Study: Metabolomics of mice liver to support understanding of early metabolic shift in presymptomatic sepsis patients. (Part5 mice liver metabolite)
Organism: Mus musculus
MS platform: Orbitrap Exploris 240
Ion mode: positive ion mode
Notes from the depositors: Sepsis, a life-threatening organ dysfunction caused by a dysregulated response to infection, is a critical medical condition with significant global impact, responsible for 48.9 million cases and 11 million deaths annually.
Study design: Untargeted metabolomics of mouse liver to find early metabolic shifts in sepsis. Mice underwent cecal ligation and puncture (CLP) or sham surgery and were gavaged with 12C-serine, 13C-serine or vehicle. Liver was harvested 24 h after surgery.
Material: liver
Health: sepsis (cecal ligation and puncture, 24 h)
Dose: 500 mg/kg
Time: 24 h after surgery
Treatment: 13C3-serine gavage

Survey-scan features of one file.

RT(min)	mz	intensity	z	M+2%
0.13	118.086	9.8e5	-	-
0.16	117.959	4.7e5	-	-
0.22	173.029	2.7e5	-	-
0.24	132.958	1.0e6	-	-
0.27	159.013	7.6e5	1	8
0.27	431.819	5.1e5	1	18
0.29	150.969	8.4e5	-	-
0.31	132.958	1.7e6	1	-
0.31	81.954	2.0e5	-	-
0.33	150.969	9.0e5	1	2
0.33	79.956	4.8e5	-	-
0.33	264.873	4.2e5	1	8
0.33	135.969	4.2e5	-	-
0.33	191.972	4.2e5	-	-
0.33	263.889	3.6e5	1	15
0.33	104.963	3.1e5	-	-
0.33	96.982	2.2e5	-	-
0.41	400.800	2.0e5	-	-
0.61	89.964	6.5e5	-	-
0.63	117.959	1.5e6	-	-
0.65	462.825	2.7e5	-	-
0.67	118.086	8.2e5	-	-
0.83	176.972	2.0e5	-	-
0.84	89.964	6.9e5	1	-
0.89	117.959	1.7e6	-	-
0.90	112.112	9.3e5	1	-
0.90	259.143	3.8e5	-	-
0.90	297.115	2.0e5	-	-
0.91	265.145	1.4e6	1	51
0.91	293.119	1.4e6	1	39
0.91	204.220	1.3e6	1	-
0.91	307.143	1.2e6	1	13
0.91	449.078	9.1e5	1	31
0.91	130.142	6.5e5	-	-
0.91	256.134	5.7e5	-	-
0.91	302.140	4.6e5	-	-
0.91	73.969	3.8e5	-	-
0.91	85.089	2.8e5	-	-
0.91	172.992	2.1e5	-	-
0.92	112.112	9.8e5	1	-
0.93	69.045	3.7e5	-	-
0.94	75.092	6.7e5	-	-
0.94	147.163	4.2e5	1	-
0.94	246.090	3.1e5	-	-
0.95	208.087	7.6e5	1	50
0.95	73.969	3.1e5	-	-
0.98	89.964	5.0e5	-	-
0.99	248.090	2.7e5	-	-
1.00	114.988	5.2e5	1	53
1.00	234.961	4.6e5	-	-
1.00	73.969	2.4e5	-	-
1.00	249.949	2.3e5	1	27
1.00	218.186	2.0e5	-	-
1.01	101.008	1.7e6	1	14
1.01	86.993	1.6e6	1	13
1.01	218.984	1.1e6	1	25
1.01	105.003	1.0e6	1	15
1.01	132.998	1.0e6	1	18
1.01	216.951	7.7e5	-	-
1.01	130.965	5.7e5	-	-
1.01	232.999	5.3e5	1	27
1.01	68.982	4.2e5	-	-
1.01	125.953	3.9e5	-	-
1.01	257.944	3.7e5	-	-
1.01	232.923	3.3e5	1	14
1.01	148.976	3.2e5	-	-
1.01	120.020	3.2e5	-	-
1.01	147.014	3.2e5	-	-
1.01	254.084	3.1e5	-	-
1.01	102.970	2.9e5	-	-
1.01	259.941	2.8e5	-	-
1.01	151.009	2.7e5	-	-
1.01	86.009	2.6e5	1	-
1.01	127.950	2.3e5	-	-
1.01	89.107	2.3e5	-	-
1.01	200.973	2.2e5	-	-
1.01	133.035	2.1e5	-	-
1.06	155.079	1.9e6	-	-
1.06	70.065	1.1e6	-	-
1.06	84.081	6.6e5	-	-
1.06	138.053	3.2e5	-	-
1.06	247.038	2.0e5	-	-
1.07	193.035	2.0e6	-	-
1.07	90.977	1.7e6	-	-
1.07	226.952	1.5e6	-	-
1.07	158.964	1.0e6	-	-
1.07	129.102	2.5e5	-	-
1.08	164.930	1.8e6	-	-
1.08	171.053	1.6e6	-	-
1.08	185.069	1.6e6	-	-
1.08	142.948	1.2e6	-	-
1.08	106.951	1.0e6	-	-
1.08	158.922	9.2e5	-	-
1.08	276.871	4.4e5	-	-
1.08	84.911	3.6e5	-	-
1.08	156.042	2.3e5	-	-
1.09	112.896	1.2e6	-	-
1.10	146.165	1.5e6	-	-
1.10	243.109	1.0e6	-	-
1.10	205.155	6.0e5	-	-
1.10	142.026	3.2e5	-	-
1.10	234.145	2.5e5	-	-
1.10	204.134	2.2e5	-	-
1.11	76.039	1.8e6	-	-
1.11	213.098	1.4e6	-	-
1.11	161.128	1.2e6	-	-
1.11	95.060	4.0e5	-	-
1.11	191.139	3.7e5	-	-
1.11	270.120	3.4e5	-	-
1.11	309.166	3.3e5	-	-
1.12	148.004	1.9e6	-	-
1.12	88.039	1.5e6	-	-
1.12	108.011	1.3e6	-	-
1.12	163.978	9.0e5	-	-
1.12	398.033	7.4e5	-	-
1.12	74.024	5.3e5	-	-
1.12	157.074	3.7e5	-	-
1.12	87.055	2.7e5	-	-
1.12	304.956	2.4e5	-	-
1.12	262.051	2.2e5	-	-
1.12	83.060	2.1e5	-	-
1.13	222.029	1.9e6	-	-
1.13	86.096	1.7e6	-	-
1.13	206.055	1.5e6	-	-
1.13	125.000	8.4e5	-	-
1.13	196.968	6.5e5	-	-
1.13	193.082	3.7e5	-	-
1.13	262.140	3.6e5	-	-
1.13	127.021	3.6e5	-	-
1.13	373.068	3.2e5	-	-
1.13	331.070	2.7e5	-	-
1.13	429.971	2.5e5	-	-
1.13	98.985	2.0e5	-	-
1.13	197.952	2.0e5	-	-
1.15	216.063	1.3e6	-	-
1.15	198.053	3.2e5	-	-
1.15	283.998	2.6e5	-	-
1.16	175.144	1.7e6	-	-
1.16	110.027	1.1e6	-	-
1.16	290.100	5.7e5	-	-
1.16	248.160	5.1e5	-	-
1.16	291.166	4.6e5	-	-
1.17	262.151	8.9e5	-	-
1.17	189.980	6.5e5	-	-
1.18	227.114	1.9e6	1	-
1.18	74.060	1.6e6	-	-
1.18	560.079	8.3e5	1	-
1.18	326.108	7.3e5	-	-
1.18	276.155	6.4e5	-	-
1.18	290.087	4.7e5	-	-
1.18	101.071	4.7e5	-	-
1.18	308.097	3.8e5	-	-
1.18	257.125	3.7e5	-	-
1.18	194.058	3.2e5	-	-
1.18	247.001	2.6e5	-	-
1.19	117.959	1.1e6	-	-
1.19	275.173	5.2e5	-	-
1.19	332.193	2.5e5	-	-
1.19	221.077	2.3e5	-	-
1.20	237.181	5.9e5	-	-
1.20	247.058	3.3e5	-	-
1.20	177.087	3.2e5	-	-
1.20	132.065	3.0e5	-	-
1.20	204.098	2.9e5	-	-
1.20	119.118	2.9e5	-	-
1.20	158.092	2.1e5	-	-
1.21	280.092	9.9e5	1	-
1.21	296.066	7.7e5	1	-
1.21	153.092	5.3e5	-	-
1.21	134.118	4.6e5	-	-
1.21	178.107	2.8e5	-	-
1.21	210.134	2.4e5	-	-
1.21	176.116	2.2e5	-	-
1.22	84.044	1.6e6	-	-
1.22	180.087	1.5e6	-	-
1.22	157.170	1.4e6	1	-
1.22	154.134	1.2e6	-	-
1.22	261.119	1.1e6	-	-
1.22	284.106	7.7e5	-	-
1.22	294.148	6.1e5	-	-
1.22	124.087	5.6e5	-	-
1.22	360.235	5.4e5	-	-
1.22	163.060	4.8e5	-	-
1.22	247.985	4.7e5	-	-
1.22	85.028	4.6e5	-	-
1.22	145.050	4.5e5	-	-
1.22	277.140	4.0e5	-	-
1.22	180.621	3.5e5	-	-
1.22	164.109	3.2e5	-	-
1.23	232.140	1.8e6	-	-
1.23	234.108	1.6e6	-	-
1.23	207.098	4.6e5	-	-
1.23	217.082	3.7e5	-	-
1.23	280.995	3.6e5	-	-
1.24	262.151	2.0e6	-	-
1.24	219.026	7.4e5	-	-
1.24	162.112	6.6e5	-	-
1.24	383.116	3.6e5	-	-
1.25	175.058	5.2e5	-	-
1.25	90.091	2.4e5	-	-
